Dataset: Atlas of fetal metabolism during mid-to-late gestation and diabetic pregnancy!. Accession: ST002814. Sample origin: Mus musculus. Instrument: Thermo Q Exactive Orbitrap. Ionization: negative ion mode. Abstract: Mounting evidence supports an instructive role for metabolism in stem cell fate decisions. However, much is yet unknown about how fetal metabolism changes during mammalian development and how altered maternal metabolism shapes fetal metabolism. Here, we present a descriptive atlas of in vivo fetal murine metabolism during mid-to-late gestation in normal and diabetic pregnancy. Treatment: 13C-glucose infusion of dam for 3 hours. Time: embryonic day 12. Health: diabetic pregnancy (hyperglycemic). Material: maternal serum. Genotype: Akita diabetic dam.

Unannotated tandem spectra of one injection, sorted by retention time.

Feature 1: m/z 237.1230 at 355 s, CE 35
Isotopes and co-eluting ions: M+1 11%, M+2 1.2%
{58.9584, 1}
{59.0124, 2}
{61.9867, 3}
{66.0428, 1}
{114.0541, 2}
{153.0265, 2}
{166.0526, 27}
{193.1331, 16}
{237.1232, 100}

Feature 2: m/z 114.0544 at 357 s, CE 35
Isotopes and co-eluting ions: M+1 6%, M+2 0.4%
{66.0333, 2}
{71.0122, 1}
{86.0231, 1}
{114.0543, 100}

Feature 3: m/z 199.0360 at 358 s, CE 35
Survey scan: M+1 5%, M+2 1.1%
{58.9923, 7}
{62.9625, 94}
{68.9941, 7}
{80.9729, 27}
{128.9950, 33}
{146.9858, 5}
{199.0359, 100}

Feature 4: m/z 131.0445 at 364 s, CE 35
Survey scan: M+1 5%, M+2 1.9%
{71.0123, 17}
{73.0277, 26}
{74.0231, 52}
{74.1063, 16}
{80.9633, 41}
{88.0385, 55}
{89.0420, 41}
{90.0450, 100}
{127.8727, 21}
{127.8825, 18}

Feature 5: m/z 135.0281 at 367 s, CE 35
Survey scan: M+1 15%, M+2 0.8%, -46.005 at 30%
{59.0122, 3}
{72.9915, 14}
{75.0071, 100}
{76.0105, 5}
{87.0070, 4}
{89.0227, 3}
{117.0177, 9}
{135.0281, 73}

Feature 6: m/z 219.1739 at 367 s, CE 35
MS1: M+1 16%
{60.9916, 3}
{98.0231, 1}
{99.0068, 1}
{99.0430, 1}
{172.0594, 1}
{202.0704, 1}
{219.1740, 100}

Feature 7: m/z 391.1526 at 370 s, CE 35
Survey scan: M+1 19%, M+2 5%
{119.0484, 3}
{163.0381, 11}
{166.0525, 22}
{180.0648, 100}
{196.0634, 7}

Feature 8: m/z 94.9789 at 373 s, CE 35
{76.9684, 100}
{94.9789, 50}

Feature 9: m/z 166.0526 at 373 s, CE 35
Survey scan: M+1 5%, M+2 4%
{68.9941, 7}
{79.9557, 35}
{80.9635, 3}
{96.0186, 3}
{124.0135, 16}
{166.0526, 100}

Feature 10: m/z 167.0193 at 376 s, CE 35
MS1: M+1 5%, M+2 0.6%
{68.9942, 6}
{69.0078, 2}
{96.0187, 8}
{97.0026, 2}
{124.0135, 60}
{142.0240, 2}
{167.0193, 100}

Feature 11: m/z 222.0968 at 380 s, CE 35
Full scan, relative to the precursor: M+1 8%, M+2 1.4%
{57.0330, 11}
{59.0122, 11}
{59.9837, 9}
{60.9915, 100}
{71.0122, 13}
{73.0278, 39}
{83.0121, 4}
{87.0070, 8}
{101.0227, 32}
{130.0492, 13}

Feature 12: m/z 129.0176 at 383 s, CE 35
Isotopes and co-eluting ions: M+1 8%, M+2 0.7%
{57.0330, 22}
{58.9923, 100}
{67.0173, 43}
{68.9941, 79}
{71.0121, 5}
{83.0121, 4}
{85.0279, 40}
{99.0062, 4}
{129.0174, 8}

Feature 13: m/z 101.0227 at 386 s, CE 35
{56.9943, 100}
{60.9915, 53}
{99.0413, 3}
{101.0225, 4}

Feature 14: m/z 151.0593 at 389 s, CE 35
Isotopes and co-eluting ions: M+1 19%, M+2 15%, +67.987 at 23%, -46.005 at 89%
{71.0123, 29}
{78.9574, 74}
{88.0387, 44}
{122.0358, 100}

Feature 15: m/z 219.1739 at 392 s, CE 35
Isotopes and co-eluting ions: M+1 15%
{78.9171, 1}
{80.9150, 1}
{219.1740, 100}

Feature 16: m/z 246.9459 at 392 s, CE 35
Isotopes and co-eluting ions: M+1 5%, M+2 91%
{78.9172, 8}
{124.0134, 8}
{167.0193, 100}

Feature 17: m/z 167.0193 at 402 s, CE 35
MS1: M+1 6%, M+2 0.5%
{69.0077, 2}
{96.0186, 8}
{97.0024, 2}
{124.0135, 60}
{167.0193, 100}

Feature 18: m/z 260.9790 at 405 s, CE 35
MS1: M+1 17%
{78.9172, 43}
{80.9152, 100}

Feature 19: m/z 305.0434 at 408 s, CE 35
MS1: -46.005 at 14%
{74.0230, 5}
{80.9150, 13}
{92.9264, 10}
{94.9234, 100}
{99.0548, 5}
{128.0336, 18}
{143.0443, 31}
{160.0048, 7}
{160.0592, 5}
{196.0632, 6}

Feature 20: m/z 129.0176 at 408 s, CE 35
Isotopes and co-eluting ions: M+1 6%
{69.0522, 14}
{70.0278, 12}
{70.0556, 33}
{73.0276, 19}
{85.0277, 29}
{87.0436, 48}
{88.0386, 100}
{112.0389, 19}
{113.0230, 15}
{114.0180, 22}

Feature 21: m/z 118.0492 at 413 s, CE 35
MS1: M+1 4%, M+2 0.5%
{59.0123, 3}
{72.0075, 100}
{74.0231, 98}
{118.0493, 42}

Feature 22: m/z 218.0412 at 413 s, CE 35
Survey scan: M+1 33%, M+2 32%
{60.0156, 70}
{89.0230, 100}
{90.9090, 83}
{207.2255, 99}

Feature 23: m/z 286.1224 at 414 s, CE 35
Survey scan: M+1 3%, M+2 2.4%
{68.0490, 12}
{72.0075, 55}
{87.0538, 10}
{88.0387, 14}
{100.0660, 20}
{118.0405, 37}
{130.0492, 55}
{131.0436, 17}
{131.0799, 9}
{162.0665, 100}

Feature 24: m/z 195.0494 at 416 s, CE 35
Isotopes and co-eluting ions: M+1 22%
{59.0123, 13}
{71.0123, 9}
{72.9915, 7}
{75.0071, 100}
{87.0071, 12}
{89.0227, 16}
{99.0070, 6}
{129.0175, 21}
{177.0387, 28}
{195.0494, 74}

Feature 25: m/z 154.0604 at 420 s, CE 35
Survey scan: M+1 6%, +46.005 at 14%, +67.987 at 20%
{67.0285, 3}
{72.0075, 6}
{80.0363, 3}
{81.0441, 5}
{93.0441, 38}
{108.0550, 6}
{110.0706, 13}
{136.0498, 6}
{137.0338, 36}
{154.0605, 100}

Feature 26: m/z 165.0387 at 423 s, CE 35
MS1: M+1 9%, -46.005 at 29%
{59.0123, 5}
{72.9915, 8}
{75.0071, 100}
{79.9557, 8}
{85.0278, 5}
{87.0070, 6}
{121.0277, 10}
{129.0175, 25}
{147.0283, 4}
{165.0387, 64}

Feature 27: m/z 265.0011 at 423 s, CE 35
{78.9172, 100}
{80.9152, 8}

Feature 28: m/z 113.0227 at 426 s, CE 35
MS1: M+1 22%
{55.0174, 4}
{57.0330, 14}
{68.9940, 5}
{72.9914, 3}
{83.0122, 5}
{84.0200, 15}
{85.0278, 100}
{86.0311, 7}
{95.0122, 7}
{113.0226, 15}

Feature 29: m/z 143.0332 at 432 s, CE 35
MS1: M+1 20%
{71.0122, 100}
{84.0437, 23}
{86.0313, 21}
{87.0072, 38}
{87.0346, 25}
{101.0590, 19}
{109.0392, 18}
{115.0021, 39}
{127.0495, 81}
{128.0335, 44}

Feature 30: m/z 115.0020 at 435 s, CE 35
{58.0364, 20}
{59.0397, 14}
{71.0122, 44}
{85.0234, 10}
{86.0267, 15}
{86.0313, 69}
{87.0346, 100}
{88.0379, 14}
{97.0186, 9}
{115.0019, 5}

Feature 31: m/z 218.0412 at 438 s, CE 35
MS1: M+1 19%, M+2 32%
{71.3165, 86}
{78.7056, 92}
{79.4166, 93}
{137.9712, 86}
{166.6228, 100}

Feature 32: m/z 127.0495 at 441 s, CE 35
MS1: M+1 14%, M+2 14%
{88.0387, 100}

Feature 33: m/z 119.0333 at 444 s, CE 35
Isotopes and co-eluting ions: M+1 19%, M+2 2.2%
{58.0045, 6}
{59.0123, 100}
{60.0156, 5}
{71.0122, 31}
{72.9915, 10}
{83.0122, 3}
{89.0228, 4}

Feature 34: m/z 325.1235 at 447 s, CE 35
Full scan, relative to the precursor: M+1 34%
{125.0338, 4}
{127.0495, 19}
{128.0335, 7}
{145.0600, 100}

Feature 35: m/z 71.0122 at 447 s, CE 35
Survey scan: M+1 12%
{61.7805, 2}
{65.8403, 2}
{71.0122, 100}

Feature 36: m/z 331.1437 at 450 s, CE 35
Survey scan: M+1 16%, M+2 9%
{125.0339, 4}
{127.0495, 18}
{128.0334, 7}
{145.0600, 100}

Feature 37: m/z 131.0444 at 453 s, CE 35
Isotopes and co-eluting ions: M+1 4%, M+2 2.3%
{72.0155, 24}
{72.9916, 34}
{86.0230, 51}
{86.0312, 48}
{87.0345, 100}
{88.0382, 46}
{89.0421, 45}
{115.0296, 43}
{115.0390, 32}
{116.0234, 79}

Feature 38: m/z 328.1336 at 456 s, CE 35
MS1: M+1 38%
{125.0338, 4}
{127.0495, 19}
{128.0335, 7}
{128.0530, 3}
{129.0562, 4}
{130.0597, 5}
{145.0601, 100}
{146.0638, 19}
{147.0668, 18}
{148.0703, 25}

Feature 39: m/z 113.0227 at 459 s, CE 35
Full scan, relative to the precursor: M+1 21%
{55.0173, 4}
{57.0330, 15}
{68.9941, 5}
{71.0121, 3}
{83.0122, 4}
{84.0200, 17}
{85.0278, 100}
{86.0311, 8}
{95.0122, 7}
{113.0227, 16}

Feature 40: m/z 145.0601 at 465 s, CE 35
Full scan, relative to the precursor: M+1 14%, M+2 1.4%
{74.0230, 10}
{83.0486, 9}
{84.0438, 21}
{101.0592, 12}
{101.0704, 16}
{109.0389, 21}
{125.0340, 17}
{127.0495, 89}
{128.0335, 46}
{145.0600, 100}

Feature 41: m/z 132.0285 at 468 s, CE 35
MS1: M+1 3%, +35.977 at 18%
{86.0231, 4}
{88.0387, 100}
{114.0180, 4}
{132.0284, 39}

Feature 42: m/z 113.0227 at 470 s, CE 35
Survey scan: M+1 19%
{68.9942, 6}
{71.0123, 100}
{71.0486, 23}
{86.0312, 11}
{87.0344, 14}

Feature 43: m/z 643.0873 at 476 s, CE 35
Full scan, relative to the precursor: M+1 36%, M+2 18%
{241.0665, 6}
{267.0462, 24}
{269.0618, 38}
{285.0392, 7}
{295.0407, 23}
{311.0188, 5}
{313.0515, 100}
{329.0294, 10}
{495.0875, 7}
{509.1031, 10}

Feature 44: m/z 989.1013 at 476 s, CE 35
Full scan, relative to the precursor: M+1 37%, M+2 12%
{159.1122, 3}
{291.0819, 7}
{611.0121, 6}
{635.0117, 4}
{639.0075, 4}
{651.0041, 3}
{653.0220, 32}
{697.0116, 100}

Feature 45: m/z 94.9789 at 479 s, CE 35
{76.9684, 100}
{94.9789, 61}

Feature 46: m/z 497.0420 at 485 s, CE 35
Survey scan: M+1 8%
{86.0231, 8}
{114.0542, 5}
{143.0807, 16}
{155.0811, 6}
{157.0965, 100}
{158.1003, 3}
{337.9892, 3}
{365.0733, 6}

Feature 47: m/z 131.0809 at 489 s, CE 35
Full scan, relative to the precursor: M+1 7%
{71.0122, 1}
{83.0596, 1}
{87.0435, 12}
{88.0387, 8}
{113.0223, 1}
{113.0342, 1}
{113.0700, 1}
{114.0180, 1}
{115.0020, 2}
{131.0808, 100}

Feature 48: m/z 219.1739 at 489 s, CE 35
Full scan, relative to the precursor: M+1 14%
{219.0888, 1}
{219.1292, 1}
{219.1740, 100}
{219.2086, 1}
{219.2693, 1}

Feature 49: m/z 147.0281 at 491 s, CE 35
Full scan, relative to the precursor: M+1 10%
{57.0330, 12}
{59.0123, 15}
{75.0071, 5}
{85.0278, 65}
{87.0071, 100}
{88.0106, 4}
{101.0228, 6}
{103.0384, 11}
{129.0176, 27}
{147.0282, 89}

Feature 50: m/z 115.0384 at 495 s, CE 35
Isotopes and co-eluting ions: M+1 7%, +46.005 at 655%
{59.0122, 4}
{60.9916, 21}
{71.0121, 6}
{72.0072, 6}
{72.9680, 9}
{73.0279, 100}
{74.0231, 7}

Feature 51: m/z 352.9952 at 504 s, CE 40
{74.0226, 9}
{88.0388, 7}
{92.0328, 6}
{149.9522, 6}
{151.9678, 7}
{155.0809, 20}
{157.0966, 11}
{211.9523, 17}
{263.0003, 100}
{265.0297, 8}

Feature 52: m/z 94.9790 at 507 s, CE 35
{76.9684, 100}
{94.9789, 48}

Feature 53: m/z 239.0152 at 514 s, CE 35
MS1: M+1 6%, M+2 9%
{64.9509, 5}
{71.9898, 3}
{74.0053, 68}
{86.0231, 12}
{120.0107, 100}
{151.9830, 10}

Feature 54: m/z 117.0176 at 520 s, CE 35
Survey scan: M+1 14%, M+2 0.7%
{73.0279, 100}
{74.0312, 5}
{99.0070, 10}
{117.0176, 25}

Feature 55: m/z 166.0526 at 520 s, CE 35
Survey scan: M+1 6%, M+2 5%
{68.9942, 15}
{79.9557, 37}
{80.9635, 3}
{94.0283, 3}
{122.0231, 11}
{122.0315, 2}
{122.9661, 2}
{166.0526, 100}

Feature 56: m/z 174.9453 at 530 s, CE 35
{73.0277, 8}
{75.0073, 6}
{78.9574, 100}
{97.0280, 9}
{101.0228, 8}
{115.0384, 26}
{158.9236, 25}
{159.0281, 21}

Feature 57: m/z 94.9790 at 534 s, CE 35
{76.9684, 100}
{94.9789, 54}

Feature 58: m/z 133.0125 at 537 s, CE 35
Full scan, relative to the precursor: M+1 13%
{71.0122, 44}
{72.9915, 9}
{89.0227, 7}
{115.0020, 100}
{116.0054, 9}
{133.0125, 39}

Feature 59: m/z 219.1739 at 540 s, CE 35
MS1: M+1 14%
{219.0901, 1}
{219.1741, 100}
{219.2167, 1}
{219.2697, 1}

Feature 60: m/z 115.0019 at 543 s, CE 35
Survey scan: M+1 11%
{56.9338, 5}
{59.0123, 8}
{60.9915, 46}
{72.0077, 8}
{72.0156, 8}
{72.9682, 12}
{73.0191, 19}
{73.0279, 100}

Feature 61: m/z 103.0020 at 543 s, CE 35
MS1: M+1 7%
{59.0123, 100}
{103.0020, 7}

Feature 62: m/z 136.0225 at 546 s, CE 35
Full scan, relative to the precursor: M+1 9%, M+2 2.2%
{73.0189, 20}
{73.9948, 4}
{74.0223, 20}
{74.9982, 5}
{78.9574, 6}
{91.0294, 4}
{92.0330, 4}
{118.0120, 100}
{119.0154, 5}
{136.0225, 39}

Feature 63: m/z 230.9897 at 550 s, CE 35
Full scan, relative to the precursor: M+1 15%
{71.0122, 6}
{79.9556, 4}
{107.0485, 23}
{115.0020, 36}
{133.0125, 100}
{151.0384, 7}
{187.0053, 11}

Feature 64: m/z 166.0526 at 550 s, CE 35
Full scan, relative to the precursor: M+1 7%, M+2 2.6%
{68.9942, 20}
{79.9557, 32}
{80.9633, 4}
{122.0310, 2}
{166.0526, 100}

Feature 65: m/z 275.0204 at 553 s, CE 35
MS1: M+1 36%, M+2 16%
{71.0122, 7}
{115.0020, 68}
{133.0124, 5}
{158.0126, 4}
{159.0088, 100}
{275.0207, 44}

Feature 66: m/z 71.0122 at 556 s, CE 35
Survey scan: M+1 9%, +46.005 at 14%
{63.9465, 4}
{71.0122, 100}

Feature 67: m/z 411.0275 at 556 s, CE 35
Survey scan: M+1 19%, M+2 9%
{227.0504, 3}
{241.0667, 11}
{267.0460, 43}
{269.0618, 5}
{285.0562, 10}
{295.0407, 30}
{313.0514, 100}

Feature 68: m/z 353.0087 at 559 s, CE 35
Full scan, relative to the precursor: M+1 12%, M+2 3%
{78.9574, 5}
{156.9350, 7}
{183.9711, 4}
{211.9678, 7}
{236.9013, 25}
{237.0347, 11}
{254.9126, 4}
{263.0003, 7}
{265.0297, 100}
{309.0194, 28}

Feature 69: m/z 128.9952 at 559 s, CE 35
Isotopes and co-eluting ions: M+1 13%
{58.9923, 84}
{68.9942, 77}
{78.9573, 4}
{79.9557, 8}
{85.0279, 5}
{88.0389, 3}
{128.9951, 100}

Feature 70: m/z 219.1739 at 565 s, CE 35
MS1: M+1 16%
{219.0898, 1}
{219.1388, 2}
{219.1740, 100}
{219.2195, 1}
{219.2696, 1}

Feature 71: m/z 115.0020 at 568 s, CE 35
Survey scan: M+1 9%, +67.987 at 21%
{59.0122, 4}
{68.9940, 8}
{71.0123, 100}
{71.0485, 14}
{105.0419, 4}
{115.0021, 11}

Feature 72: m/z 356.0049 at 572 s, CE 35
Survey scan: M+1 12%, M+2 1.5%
{114.9224, 6}
{115.9304, 11}
{116.9382, 8}
{131.9253, 13}
{170.9721, 5}
{228.9779, 9}
{239.9944, 14}
{268.0258, 100}
{312.0157, 21}
{356.0050, 11}

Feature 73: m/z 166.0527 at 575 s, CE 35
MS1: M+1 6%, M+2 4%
{68.9941, 17}
{79.9557, 34}
{80.9635, 4}
{87.0070, 2}
{122.0311, 2}
{166.0526, 100}

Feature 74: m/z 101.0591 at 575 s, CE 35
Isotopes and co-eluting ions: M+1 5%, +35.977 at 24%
{56.9943, 84}
{60.9916, 45}
{73.0277, 3}
{99.0410, 6}
{101.0591, 100}

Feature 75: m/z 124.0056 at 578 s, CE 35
{50.9749, 39}
{94.0286, 100}

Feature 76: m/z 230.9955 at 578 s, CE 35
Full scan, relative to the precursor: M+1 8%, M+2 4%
{95.9505, 3}
{107.0485, 11}
{151.0383, 100}
{187.0052, 3}
{230.9956, 19}

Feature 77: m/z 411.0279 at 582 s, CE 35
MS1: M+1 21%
{126.0158, 7}
{154.0464, 18}
{207.0746, 6}
{223.0696, 8}
{225.0846, 61}
{241.0672, 13}
{267.0459, 47}
{269.0743, 16}
{295.0410, 38}
{313.0517, 100}

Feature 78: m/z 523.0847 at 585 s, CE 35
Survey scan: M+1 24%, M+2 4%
{151.0384, 57}
{230.9955, 100}

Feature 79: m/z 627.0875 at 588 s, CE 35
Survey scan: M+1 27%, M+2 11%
{88.0388, 26}
{157.0967, 29}
{159.1123, 72}
{201.0865, 28}
{247.0926, 22}
{265.0298, 53}
{273.0717, 58}
{291.0823, 100}
{309.0195, 93}
{367.9963, 19}

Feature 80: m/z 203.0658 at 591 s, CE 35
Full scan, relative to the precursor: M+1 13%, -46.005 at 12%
{88.0388, 13}
{114.0546, 4}
{115.0860, 100}
{141.0652, 9}
{159.0759, 49}
{159.1120, 7}
{185.0552, 8}
{203.0658, 14}

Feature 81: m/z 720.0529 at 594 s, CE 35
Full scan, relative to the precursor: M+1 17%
{304.9316, 8}
{314.9529, 14}
{332.9634, 24}
{355.9793, 28}
{359.9753, 7}
{373.9519, 24}
{375.9690, 9}
{383.9725, 17}
{401.9842, 100}
{427.9631, 60}

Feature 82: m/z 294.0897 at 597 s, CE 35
{88.0387, 85}
{89.0419, 41}
{90.0431, 29}
{157.0966, 34}
{158.1003, 73}
{159.1124, 44}
{160.1162, 100}
{162.1199, 35}
{276.0788, 46}
{294.0896, 45}

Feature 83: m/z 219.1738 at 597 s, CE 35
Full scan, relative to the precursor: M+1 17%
{137.0227, 1}
{219.1740, 100}

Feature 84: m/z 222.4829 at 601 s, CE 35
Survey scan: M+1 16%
{56.6269, 31}
{76.1793, 29}
{89.0908, 28}
{91.2424, 100}
{91.8317, 36}
{111.3552, 33}
{115.1383, 33}
{134.2306, 29}
{136.6132, 29}
{196.9702, 35}

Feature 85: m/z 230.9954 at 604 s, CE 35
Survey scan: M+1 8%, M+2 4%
{107.0485, 12}
{151.0385, 100}
{230.9959, 17}

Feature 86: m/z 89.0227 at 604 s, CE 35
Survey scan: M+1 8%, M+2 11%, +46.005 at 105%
{59.0123, 2}
{60.9916, 6}
{71.0123, 5}
{73.0099, 2}
{87.0073, 2}
{89.0228, 100}

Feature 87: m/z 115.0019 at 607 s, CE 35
{60.9916, 100}
{72.0075, 7}
{72.9681, 46}
{73.0280, 72}
{77.9320, 6}
{86.9001, 7}
{103.8943, 7}

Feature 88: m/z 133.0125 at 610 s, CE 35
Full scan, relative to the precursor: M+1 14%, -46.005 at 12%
{71.0123, 44}
{72.9914, 9}
{89.0229, 7}
{115.0020, 100}
{116.0054, 8}
{133.0125, 45}

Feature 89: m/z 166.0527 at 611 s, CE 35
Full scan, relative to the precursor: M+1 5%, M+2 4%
{68.9942, 14}
{79.9557, 35}
{80.9635, 3}
{87.0071, 1}
{122.0312, 2}
{122.9659, 2}
{140.9764, 1}
{166.0526, 100}

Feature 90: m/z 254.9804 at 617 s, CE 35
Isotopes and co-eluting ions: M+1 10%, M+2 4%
{71.0122, 6}
{87.0071, 3}
{115.0020, 26}
{175.0231, 100}

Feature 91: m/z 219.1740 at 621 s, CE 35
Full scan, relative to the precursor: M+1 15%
{78.9573, 1}
{96.9585, 6}
{98.9541, 3}
{219.1741, 100}

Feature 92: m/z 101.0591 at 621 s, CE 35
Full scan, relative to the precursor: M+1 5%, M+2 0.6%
{56.9943, 100}
{60.9916, 60}
{73.0278, 3}
{99.0410, 6}
{101.0591, 93}

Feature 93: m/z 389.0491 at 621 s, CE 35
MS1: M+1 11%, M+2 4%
{96.9584, 100}
{159.1123, 4}
{273.0716, 3}
{291.0823, 4}

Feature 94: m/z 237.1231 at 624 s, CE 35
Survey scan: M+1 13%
{94.9789, 3}
{109.0130, 2}
{138.9693, 6}
{141.8608, 2}
{147.1019, 2}
{156.9249, 8}
{156.9355, 5}
{166.0530, 8}
{193.1336, 15}
{237.1232, 100}

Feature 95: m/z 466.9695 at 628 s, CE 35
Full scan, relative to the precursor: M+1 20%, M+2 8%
{96.9588, 28}
{114.9494, 18}
{174.9362, 13}
{207.9741, 14}
{222.9818, 14}
{225.0339, 20}
{251.0136, 98}
{267.0113, 13}
{281.0235, 30}
{369.0031, 100}

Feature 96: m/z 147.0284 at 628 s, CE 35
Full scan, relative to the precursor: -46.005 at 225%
{59.0431, 23}
{65.8811, 27}
{67.0857, 22}
{85.0278, 60}
{87.0072, 69}
{107.1075, 30}
{125.8948, 34}
{147.0277, 100}

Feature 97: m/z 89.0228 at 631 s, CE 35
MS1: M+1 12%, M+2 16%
{59.0123, 2}
{60.9915, 4}
{71.0122, 4}
{73.0098, 2}
{87.0072, 2}
{89.0228, 100}

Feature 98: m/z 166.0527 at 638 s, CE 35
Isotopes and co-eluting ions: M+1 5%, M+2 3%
{68.9942, 17}
{79.9557, 36}
{80.9634, 3}
{122.0312, 1}
{122.9656, 1}
{140.9763, 1}
{166.0526, 100}

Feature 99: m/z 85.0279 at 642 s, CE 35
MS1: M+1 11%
{56.2204, 4}
{85.0279, 100}

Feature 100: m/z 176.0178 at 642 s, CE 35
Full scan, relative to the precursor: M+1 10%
{78.9574, 13}
{86.0312, 13}
{87.0346, 100}
{88.0380, 84}
{113.0136, 6}
{114.0172, 21}
{129.0818, 4}
{132.0278, 24}

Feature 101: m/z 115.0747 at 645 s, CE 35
{68.9941, 10}
{71.0122, 100}
{71.0487, 25}
{73.8968, 5}
{115.0749, 63}

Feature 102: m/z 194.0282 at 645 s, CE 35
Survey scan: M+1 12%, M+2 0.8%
{87.0346, 26}
{88.0105, 21}
{88.0380, 18}
{89.0139, 34}
{90.0173, 14}
{112.0106, 6}
{113.0139, 45}
{114.0172, 100}
{132.0276, 7}
{194.0280, 10}

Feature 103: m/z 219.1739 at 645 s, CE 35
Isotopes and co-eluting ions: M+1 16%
{113.0138, 1}
{219.1742, 100}

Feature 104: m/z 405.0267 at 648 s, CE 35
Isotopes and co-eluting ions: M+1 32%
{85.0279, 11}
{87.0071, 20}
{111.0071, 100}
{129.0177, 9}
{173.0076, 7}
{191.0181, 61}

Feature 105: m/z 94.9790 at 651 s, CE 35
{76.9684, 100}
{94.9789, 61}

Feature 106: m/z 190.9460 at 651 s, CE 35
{85.0279, 31}
{87.0071, 44}
{111.0071, 100}
{129.0177, 6}

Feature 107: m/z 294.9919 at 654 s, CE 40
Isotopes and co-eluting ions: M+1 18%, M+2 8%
{111.0071, 100}
{112.0105, 3}
{129.0179, 3}
{136.9868, 4}
{138.9862, 4}
{154.9977, 12}
{199.0047, 7}

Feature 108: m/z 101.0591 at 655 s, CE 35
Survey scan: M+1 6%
{56.9943, 94}
{57.0330, 5}
{60.9916, 53}
{99.0410, 5}
{101.0591, 100}

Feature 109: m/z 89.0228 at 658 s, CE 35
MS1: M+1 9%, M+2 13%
{59.0125, 2}
{71.0122, 3}
{89.0228, 100}

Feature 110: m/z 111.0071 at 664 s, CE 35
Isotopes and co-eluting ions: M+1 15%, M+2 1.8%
{67.0173, 25}
{83.0119, 5}
{85.0280, 6}
{91.9112, 5}
{111.0071, 100}

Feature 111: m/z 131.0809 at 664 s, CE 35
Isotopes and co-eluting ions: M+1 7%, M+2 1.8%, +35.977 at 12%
{87.0071, 3}
{87.0436, 5}
{88.0386, 2}
{117.1544, 1}
{131.0809, 100}

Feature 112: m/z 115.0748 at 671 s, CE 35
{59.0122, 6}
{68.9940, 15}
{71.0123, 100}
{71.0485, 18}
{87.0545, 5}
{99.9793, 6}
{115.0748, 42}

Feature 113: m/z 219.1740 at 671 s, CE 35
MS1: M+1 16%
{78.9574, 1}
{219.1741, 100}

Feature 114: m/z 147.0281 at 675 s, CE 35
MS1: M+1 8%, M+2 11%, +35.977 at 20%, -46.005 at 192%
{78.9658, 27}
{85.0276, 45}
{87.0071, 77}
{97.1071, 33}
{147.0277, 100}

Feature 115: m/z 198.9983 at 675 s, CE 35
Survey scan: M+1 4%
{58.9923, 21}
{68.9942, 24}
{78.9575, 5}
{128.9952, 100}
{146.9858, 13}
{159.1127, 5}

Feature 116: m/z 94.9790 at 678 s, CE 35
{76.9684, 100}
{94.9790, 58}

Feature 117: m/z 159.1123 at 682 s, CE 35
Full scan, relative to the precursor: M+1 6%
{78.9574, 100}
{118.9403, 3}
{159.1123, 85}

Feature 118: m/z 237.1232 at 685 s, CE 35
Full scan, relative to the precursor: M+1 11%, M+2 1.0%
{59.0123, 3}
{68.9590, 2}
{78.9573, 8}
{131.0804, 2}
{166.0524, 20}
{193.1333, 16}
{200.8990, 5}
{218.9105, 9}
{219.0924, 2}
{237.1232, 100}
